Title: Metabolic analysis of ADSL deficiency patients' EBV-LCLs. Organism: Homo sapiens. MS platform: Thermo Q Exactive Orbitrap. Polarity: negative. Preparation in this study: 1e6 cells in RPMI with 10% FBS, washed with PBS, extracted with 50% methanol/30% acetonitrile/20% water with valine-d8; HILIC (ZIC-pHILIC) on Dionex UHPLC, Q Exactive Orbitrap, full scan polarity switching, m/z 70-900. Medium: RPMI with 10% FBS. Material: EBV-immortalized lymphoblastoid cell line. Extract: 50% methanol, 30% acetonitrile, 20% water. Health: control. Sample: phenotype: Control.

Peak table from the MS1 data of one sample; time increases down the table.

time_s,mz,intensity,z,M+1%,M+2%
750,315.880,7.7e4,-,-,-
752,587.031,3.6e5,1,13,-
752,686.011,7.6e4,-,-,-
753,132.030,2.6e5,-,-,-
753,131.071,1.0e5,-,-,-
753,196.929,1.0e5,-,-,-
753,72.009,7.2e4,-,-,-
754,289.116,5.3e5,-,-,-
754,387.093,1.5e5,-,-,-
754,149.097,1.3e5,-,-,-
754,219.164,9.7e4,-,-,-
754,108.022,7.9e4,-,-,-
755,90.971,6.8e5,-,-,-
755,129.056,5.4e5,-,-,-
755,532.842,3.4e5,-,-,-
755,74.025,2.8e5,-,-,-
755,728.796,1.9e5,-,-,-
755,249.150,1.4e5,-,-,-
755,194.082,1.1e5,-,-,-
755,194.973,1.0e5,-,-,-
755,750.778,9.2e4,-,-,-
755,654.764,7.9e4,-,-,-
755,194.932,7.6e4,-,-,-
755,218.933,7.6e4,-,-,-
755,130.095,7.5e4,-,-,-
755,170.090,7.4e4,-,-,-
755,164.072,6.9e4,-,-,-
757,630.819,2.6e5,-,-,-
757,175.036,2.4e5,-,-,-
757,96.982,1.4e5,-,-,-
757,88.004,9.7e4,-,-,-
757,137.001,6.7e4,-,-,-
757,241.218,6.1e4,-,-,-
758,199.007,2.0e5,-,-,-
758,145.051,1.6e5,-,-,-
758,184.002,1.5e5,-,-,-
758,460.029,1.4e5,-,-,-
758,84.991,7.4e4,-,-,-
758,826.774,7.0e4,-,-,-
758,269.213,6.6e4,-,-,-
758,631.801,6.1e4,-,-,-
759,90.971,7.4e5,-,-,-
759,176.944,1.7e5,-,-,-
759,219.167,9.7e4,-,-,-
759,632.782,9.5e4,-,-,-
759,180.522,8.5e4,-,-,-
759,144.067,8.5e4,-,-,-
759,137.024,8.0e4,-,-,-
759,581.831,7.9e4,-,-,-
761,96.977,1.7e5,-,-,-
761,119.035,8.3e4,-,-,-
761,144.030,7.7e4,-,-,-
761,215.002,7.2e4,-,-,-
761,196.098,7.1e4,-,-,-
762,425.081,1.2e5,-,-,-
763,125.900,1.8e5,-,-,-
763,152.072,6.6e4,-,-,-
763,110.000,6.3e4,-,-,-
763,159.103,6.0e4,-,-,-
764,149.009,1.6e5,-,-,-
764,196.933,7.6e4,-,-,-
764,96.957,6.7e4,-,-,-
764,417.021,6.4e4,-,-,-
766,319.044,2.0e5,-,-,-
767,220.900,9.4e4,-,-,-
767,140.986,7.5e4,-,-,-
767,140.035,6.3e4,-,-,-
768,357.000,3.1e5,-,-,-
768,223.028,1.1e5,-,-,-
768,227.202,1.0e5,-,-,-
768,173.082,8.9e4,-,-,-
768,176.944,8.3e4,-,-,-
768,652.047,6.3e4,-,-,-
768,201.976,6.3e4,-,-,-
768,219.143,6.1e4,-,-,-
769,434.865,2.3e5,-,-,-
769,652.802,1.3e5,-,-,-
769,127.040,1.2e5,-,-,-
769,113.036,9.6e4,-,-,-
771,500.973,3.1e5,-,-,-
771,275.089,2.8e5,-,-,-
771,336.888,2.6e5,-,-,-
771,424.978,1.2e5,-,-,-
771,576.806,1.0e5,-,-,-
771,133.087,1.0e5,-,-,-
771,323.029,9.4e4,-,-,-
771,354.839,8.3e4,-,-,-
771,338.067,8.1e4,-,-,-
771,522.954,7.9e4,-,-,-
771,126.056,6.1e4,-,-,-
771,196.976,6.1e4,-,-,-
772,170.997,6.5e5,-,-,-
772,298.963,3.2e5,-,-,-
772,325.520,1.3e5,-,-,-
772,674.783,6.1e4,-,-,-
772,196.867,6.0e4,-,-,-
773,184.958,2.1e5,-,-,-
773,742.070,1.5e5,-,-,-
773,198.992,1.2e5,-,-,-
773,480.983,1.1e5,-,-,-
